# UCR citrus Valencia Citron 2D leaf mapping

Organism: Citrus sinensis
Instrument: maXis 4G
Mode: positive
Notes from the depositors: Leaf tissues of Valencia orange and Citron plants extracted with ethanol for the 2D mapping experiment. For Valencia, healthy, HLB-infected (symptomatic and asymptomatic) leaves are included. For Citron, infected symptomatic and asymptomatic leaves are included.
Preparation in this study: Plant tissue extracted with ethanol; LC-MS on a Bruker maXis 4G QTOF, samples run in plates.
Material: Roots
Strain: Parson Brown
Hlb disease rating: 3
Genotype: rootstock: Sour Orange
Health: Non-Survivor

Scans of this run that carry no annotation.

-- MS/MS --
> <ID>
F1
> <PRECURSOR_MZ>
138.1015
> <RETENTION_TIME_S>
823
m/z (Th)  Relative intensity
138.0987  999
111.0922  158
122.0857  123
116.9710  114
118.9013  114
96.0838  101
119.0363  53

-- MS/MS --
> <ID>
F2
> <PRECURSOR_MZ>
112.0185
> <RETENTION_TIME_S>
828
m/z (Th)  Relative intensity
97.0103  999
106.0140  659
98.0065  547
107.0132  383
89.0021  365
88.0052  350
79.0034  114
97.0344  114
108.0097  114
109.0123  105
89.9991  99
92.9115  68
106.9645  65
76.9304  62

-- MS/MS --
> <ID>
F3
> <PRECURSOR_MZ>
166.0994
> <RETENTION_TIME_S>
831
m/z (Th)  Relative intensity
166.1001  999
124.0909  501
125.0885  130
129.9574  130
93.9568  115
126.0989  85
148.0864  82
124.0596  78
150.0800  78
139.9879  71
84.0410  63

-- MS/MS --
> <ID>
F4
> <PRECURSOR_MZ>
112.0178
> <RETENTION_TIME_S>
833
m/z (Th)  Relative intensity
97.0089  999
106.0153  831
88.0039  458
98.0064  352
101.0113  234
89.0024  207
107.0124  207
110.0179  192
79.9937  103
78.9997  101
86.0578  89
84.9438  65
107.8581  65

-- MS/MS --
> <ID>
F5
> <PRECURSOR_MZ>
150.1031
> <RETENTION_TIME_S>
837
m/z (Th)  Relative intensity
150.1055  999
80.9483  269
110.0659  120
116.9709  120
120.0266  87
138.9814  81
109.0746  78
107.9673  50
107.0569  48

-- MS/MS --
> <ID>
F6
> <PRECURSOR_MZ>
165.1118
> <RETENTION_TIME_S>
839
m/z (Th)  Relative intensity
165.1106  999
124.0857  225
125.0779  203
148.0864  113
145.9418  63
137.9850  61
128.9599  59
83.0581  50
121.0747  41
148.0549  41
147.0887  34
104.9495  29

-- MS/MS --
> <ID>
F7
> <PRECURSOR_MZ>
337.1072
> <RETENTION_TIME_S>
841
m/z (Th)  Relative intensity
337.1045  999
158.9638  266
281.8442  142
170.0284  124
252.9675  115
243.2170  107
184.8910  98
215.1138  93
181.0829  75
226.9563  75
289.9907  71
242.9784  67
335.2386  67
222.9825  58
288.0390  58
324.1865  49

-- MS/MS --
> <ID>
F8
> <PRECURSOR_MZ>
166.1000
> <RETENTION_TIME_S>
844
m/z (Th)  Relative intensity
124.0862  999
83.0562  252
148.0950  197
147.0968  170
115.9675  156
125.0343  136
135.0907  136
82.9425  129
107.0595  129
125.0865  122
149.0832  109
160.1973  82

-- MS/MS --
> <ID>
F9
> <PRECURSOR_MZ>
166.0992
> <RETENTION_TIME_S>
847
m/z (Th)  Relative intensity
166.0982  999
124.0873  248
83.0607  166
125.0857  158
149.0799  98
80.9466  87
137.0947  73
148.1138  68
164.0209  68
126.0683  65
126.1015  59
138.9699  51

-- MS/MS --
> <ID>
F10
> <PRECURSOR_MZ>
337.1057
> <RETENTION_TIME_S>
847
m/z (Th)  Relative intensity
337.1082  999
80.9469  165
165.9349  104
170.9738  104
121.0608  82
98.9163  79
143.9869  76
162.9092  76
82.9429  73
303.1193  70
190.9035  67
258.8652  64
255.1426  46
208.8983  37

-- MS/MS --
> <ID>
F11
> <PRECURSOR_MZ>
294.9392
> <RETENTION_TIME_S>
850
m/z (Th)  Relative intensity
90.9757  999
158.9640  532
226.9592  372
153.0272  95
115.9638  91
208.1124  91
84.0486  87
241.1963  87
129.9853  84
180.0870  80
214.9931  73
166.9912  69
235.0894  69
276.2664  66
254.2896  62
160.0094  58
160.0377  55
254.9797  55
176.9561  51

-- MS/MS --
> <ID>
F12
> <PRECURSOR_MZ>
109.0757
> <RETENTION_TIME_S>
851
m/z (Th)  Relative intensity
109.0735  999
97.0092  168
97.9972  84
106.0067  81
100.1187  34

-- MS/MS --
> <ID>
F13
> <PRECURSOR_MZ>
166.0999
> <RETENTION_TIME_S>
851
m/z (Th)  Relative intensity
166.1008  999
124.0869  980
83.0593  738
149.0861  401
125.0867  382
84.0427  331
96.0766  165
126.0769  165

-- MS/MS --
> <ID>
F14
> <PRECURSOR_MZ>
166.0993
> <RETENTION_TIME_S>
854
m/z (Th)  Relative intensity
166.0973  999
124.0909  473
148.0838  136
108.0047  106
83.0597  79
126.0552  76
147.9430  73
125.0768  56
109.1014  53

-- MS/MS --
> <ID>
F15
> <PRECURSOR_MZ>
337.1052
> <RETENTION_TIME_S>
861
m/z (Th)  Relative intensity
337.1061  999
315.2495  141
150.9319  83
82.9431  67
296.3413  67
228.1228  61
107.9690  53
212.0922  53
103.0362  51
279.1198  51
233.0941  45
161.0173  43

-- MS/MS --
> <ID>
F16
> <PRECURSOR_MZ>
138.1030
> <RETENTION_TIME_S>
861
m/z (Th)  Relative intensity
138.1046  999
122.0972  136

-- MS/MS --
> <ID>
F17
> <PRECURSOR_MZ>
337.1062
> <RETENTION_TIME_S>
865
m/z (Th)  Relative intensity
337.1027  999
190.8981  185
180.0405  169
291.8144  139
107.9604  135
80.9480  126
242.1551  118
175.1311  97
277.1135  97
136.0601  89
183.0555  89
294.0881  84
262.9897  80
294.9718  80
154.9891  76
332.8886  76
254.9821  67
289.0369  67
319.9101  63
335.1829  59

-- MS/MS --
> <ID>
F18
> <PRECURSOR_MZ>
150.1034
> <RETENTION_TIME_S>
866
m/z (Th)  Relative intensity
150.1041  999
80.9476  541
109.0759  133
91.0531  101
116.9712  91
106.0647  78
121.0868  71
123.0894  71
124.0829  62
82.9457  52

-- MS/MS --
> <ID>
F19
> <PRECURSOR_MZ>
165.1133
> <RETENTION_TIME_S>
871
m/z (Th)  Relative intensity
165.1109  999
124.0867  432
125.0857  256
123.0898  125
119.9704  115
119.9849  112
83.0599  97
148.0798  97
107.0855  79
147.0982  79
147.0609  66
131.0576  54
135.1045  51
150.0847  51
97.1032  46
108.0410  43
79.0513  41

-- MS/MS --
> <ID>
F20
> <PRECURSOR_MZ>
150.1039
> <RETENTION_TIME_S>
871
m/z (Th)  Relative intensity
150.1045  999
80.9474  348
82.9455  261
133.9288  70
81.0458  43

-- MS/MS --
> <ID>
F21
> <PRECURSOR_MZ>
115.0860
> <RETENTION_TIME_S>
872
m/z (Th)  Relative intensity
115.0855  999
114.0921  181
114.0286  89
113.9703  43

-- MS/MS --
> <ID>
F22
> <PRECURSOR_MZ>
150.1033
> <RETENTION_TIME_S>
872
m/z (Th)  Relative intensity
150.1043  999
80.9479  267
124.0858  149
123.0898  81
90.9768  71
108.9023  62
133.0790  62
82.9416  59
108.0817  56
110.0623  56
135.0723  53

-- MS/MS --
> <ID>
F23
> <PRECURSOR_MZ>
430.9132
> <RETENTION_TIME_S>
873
m/z (Th)  Relative intensity
226.9500  999
158.9632  466
294.9374  333
90.9760  257
415.3596  88
226.7570  81
362.9265  77
91.0712  65
158.9386  65
262.1211  65
320.8723  63
227.9536  61
388.8481  61
184.8920  59
304.8390  59
414.3483  56
428.2366  52
83.0204  45
159.9680  45
185.8889  45
293.9032  45
164.1047  43
312.9950  43
339.1423  43
429.2707  43
227.0704  40
242.9213  40
371.8188  40

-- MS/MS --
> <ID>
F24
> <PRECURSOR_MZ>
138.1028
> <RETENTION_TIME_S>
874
m/z (Th)  Relative intensity
138.1040  999
97.0775  76
123.0869  37
96.0562  31
121.0769  28

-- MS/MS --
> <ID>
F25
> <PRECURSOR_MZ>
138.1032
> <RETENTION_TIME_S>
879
m/z (Th)  Relative intensity
138.1049  999
116.9729  270
117.9777  88
96.0599  86
121.0793  71
83.0586  55
122.0841  53
134.9840  50

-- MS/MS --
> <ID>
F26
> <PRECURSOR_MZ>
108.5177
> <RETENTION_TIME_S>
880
m/z (Th)  Relative intensity
98.0139  999
97.0095  407
87.0095  133
81.9635  128

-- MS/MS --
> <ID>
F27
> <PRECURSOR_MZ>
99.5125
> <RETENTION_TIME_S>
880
m/z (Th)  Relative intensity
97.0102  999
88.0045  299
98.0097  87
79.0008  61
89.0006  57
83.9864  27
74.9373  22
89.0721  20

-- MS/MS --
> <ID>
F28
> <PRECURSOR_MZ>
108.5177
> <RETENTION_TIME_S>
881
m/z (Th)  Relative intensity
98.0137  999
87.0045  478
96.0086  163
97.0088  92
105.0166  63
106.0119  57
98.9371  49
88.0274  44
86.0064  34
99.9467  33
104.0359  30
98.0469  29
95.0097  26
90.9468  25
100.0124  25

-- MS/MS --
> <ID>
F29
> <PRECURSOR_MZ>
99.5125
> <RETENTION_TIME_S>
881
m/z (Th)  Relative intensity
97.0097  999
88.0041  429
96.0081  146
89.0030  87
98.0109  81
87.0032  64
78.9967  37
97.9667  33
84.0014  32

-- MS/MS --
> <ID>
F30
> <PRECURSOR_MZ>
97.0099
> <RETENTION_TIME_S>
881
m/z (Th)  Relative intensity
97.0095  999
87.0039  854
82.9990  314
86.0100  234
90.9490  137

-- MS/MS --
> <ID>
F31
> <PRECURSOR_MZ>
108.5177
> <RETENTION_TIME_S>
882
m/z (Th)  Relative intensity
87.0038  999
96.0084  833
98.0130  571
107.0175  108
97.0089  106
86.0066  93
86.0279  70
82.9930  69
78.0043  60
85.9679  47
99.9972  43
88.0037  40
88.9998  40
99.9498  40
95.0080  31
104.0336  28
98.9221  26

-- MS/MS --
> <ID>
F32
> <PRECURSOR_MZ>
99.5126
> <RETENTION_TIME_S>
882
m/z (Th)  Relative intensity
97.0100  999
88.0048  328
87.0042  173
96.0098  152
98.0057  126
89.0009  90
78.9974  59
90.9464  41
87.0473  30
76.9300  26
74.9364  20

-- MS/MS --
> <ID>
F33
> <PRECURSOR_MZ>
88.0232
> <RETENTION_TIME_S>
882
m/z (Th)  Relative intensity
77.9986  999
86.0063  487
88.0209  462
77.0190  349

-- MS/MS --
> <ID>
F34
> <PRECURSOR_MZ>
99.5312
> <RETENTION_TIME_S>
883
m/z (Th)  Relative intensity
97.0100  999
87.0047  616
88.0046  379
96.0101  274
97.0270  205
98.0088  204
88.0211  112
89.0051  58
84.9970  37
78.9226  33
78.9983  33
90.9487  30

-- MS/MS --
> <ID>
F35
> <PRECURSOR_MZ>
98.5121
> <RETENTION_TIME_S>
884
m/z (Th)  Relative intensity
96.0094  999
87.0039  720
97.0107  198
90.9494  36
86.9660  35
74.9358  33
77.0033  31
88.9528  24
86.0071  23

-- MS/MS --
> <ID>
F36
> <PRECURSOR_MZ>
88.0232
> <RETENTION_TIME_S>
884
m/z (Th)  Relative intensity
77.9970  999
86.0283  610

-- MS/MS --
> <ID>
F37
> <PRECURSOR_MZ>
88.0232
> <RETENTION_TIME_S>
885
m/z (Th)  Relative intensity
86.0064  999
78.0001  634
84.0032  634

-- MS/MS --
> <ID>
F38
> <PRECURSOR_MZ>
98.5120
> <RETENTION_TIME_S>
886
m/z (Th)  Relative intensity
87.0038  999
96.0091  944
97.0101  119
95.0113  87
90.9481  39
88.0221  35
77.9944  33
88.0032  30
77.0034  27
74.9512  27
88.9487  24
86.0054  21

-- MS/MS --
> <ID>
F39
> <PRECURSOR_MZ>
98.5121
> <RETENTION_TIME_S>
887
m/z (Th)  Relative intensity
96.0097  999
87.0041  804
90.9468  95
77.9998  70
86.0062  60
95.0127  49
88.0044  35

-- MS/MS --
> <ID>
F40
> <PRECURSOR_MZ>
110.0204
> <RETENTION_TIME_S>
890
m/z (Th)  Relative intensity
87.0045  999
96.0095  644
99.0140  178
110.0199  146
77.9984  90
105.0150  77
86.0057  66
98.0155  48
97.0089  45
106.0151  43
108.0173  34
95.0115  25
99.9472  24
90.9478  22

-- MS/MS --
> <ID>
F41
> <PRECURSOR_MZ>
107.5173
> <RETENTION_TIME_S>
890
m/z (Th)  Relative intensity
86.0066  999
95.0120  562
96.0074  344
93.0115  191
97.0294  169
99.0116  169
94.9828  136
78.9982  120

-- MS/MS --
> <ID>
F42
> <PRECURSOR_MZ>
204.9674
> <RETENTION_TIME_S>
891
m/z (Th)  Relative intensity
192.0405  999
160.0158  500
114.9716  367
185.0614  260
169.0262  219
186.0639  219
131.9738  182
184.0504  178
141.9807  173
186.9532  169
183.0284  165
128.9500  161
148.1076  153
142.9694  149
177.9717  149
175.0394  145
172.0289  140
179.0500  140
147.1182  136
151.1369  132
128.0632  128
161.9640  128
136.9686  124
191.0591  124
161.0365  120
169.9461  116
129.0591  111
135.0768  107

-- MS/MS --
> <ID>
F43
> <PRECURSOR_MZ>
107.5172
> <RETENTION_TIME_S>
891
m/z (Th)  Relative intensity
86.0070  999
95.0125  841
95.0318  500
96.0016  460
99.0137  434
104.0152  421
77.0005  408
105.0363  381
84.0172  302
97.0070  289
82.9929  197

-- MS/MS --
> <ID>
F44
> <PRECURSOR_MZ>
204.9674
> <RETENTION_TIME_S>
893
m/z (Th)  Relative intensity
192.0400  999
172.0265  370
160.0188  228
169.0249  187
193.0422  140
114.9728  139
185.0562  137
146.9638  123
186.9559  95
128.9513  90
193.9865  81
181.9515  77
126.9828  76
175.0382  73
181.2179  69
176.9718  66
181.0311  66
204.9655  66
145.9289  65
163.0322  56
187.9627  55
184.0515  53
134.9904  52
172.0045  50
116.0013  48
158.9643  48
147.9699  47
191.9872  45

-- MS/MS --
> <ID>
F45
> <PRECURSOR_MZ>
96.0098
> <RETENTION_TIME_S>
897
m/z (Th)  Relative intensity
87.0049  999
96.0079  639
90.9467  85

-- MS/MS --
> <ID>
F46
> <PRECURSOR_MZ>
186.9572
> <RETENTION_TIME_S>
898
m/z (Th)  Relative intensity
181.9506  999
114.9734  366
145.9303  333
118.9396  317
119.9505  317
163.9379  317
136.9520  255
128.9467  226
141.9597  214
105.9385  193
89.9409  181
117.9796  169
153.9565  169
146.9412  152
120.9694  144
155.9822  144
175.9597  140
156.0739  132
161.9715  132
144.0035  127
143.9623  123
159.9697  123
117.0294  119
129.9699  111
108.1224  107
160.9662  107
100.9450  103
127.9778  103

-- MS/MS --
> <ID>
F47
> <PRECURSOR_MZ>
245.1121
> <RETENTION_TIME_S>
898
m/z (Th)  Relative intensity
189.0548  999
243.1024  560
201.0581  385
115.0555  250
171.0788  208
175.0435  184
187.0419  160
128.0618  157
141.0685  135
142.0730  126
241.9287  126
187.0749  123
227.0758  123
190.0601  117
212.1869  114
169.0694  108
188.0448  99
214.0603  96
210.0563  93
213.0546  93
177.0543  87
190.0909  87
229.0793  87
103.0517  84
161.0043  84
242.9934  84
159.0785  81
167.0626  81

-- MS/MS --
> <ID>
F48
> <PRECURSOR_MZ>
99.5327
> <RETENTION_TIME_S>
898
m/z (Th)  Relative intensity
87.0039  999
96.0101  898
90.9473  164
97.0097  96
95.0108  69
88.0203  41
92.9512  32
78.0006  29
95.8550  25
86.1158  23
96.0497  22
87.8776  20
90.9102  20

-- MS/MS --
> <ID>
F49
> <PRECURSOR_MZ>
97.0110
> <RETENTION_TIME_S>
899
m/z (Th)  Relative intensity
87.0040  999
90.9479  273
95.0637  119
92.9518  69
95.0115  48
88.0035  40
86.0075  35
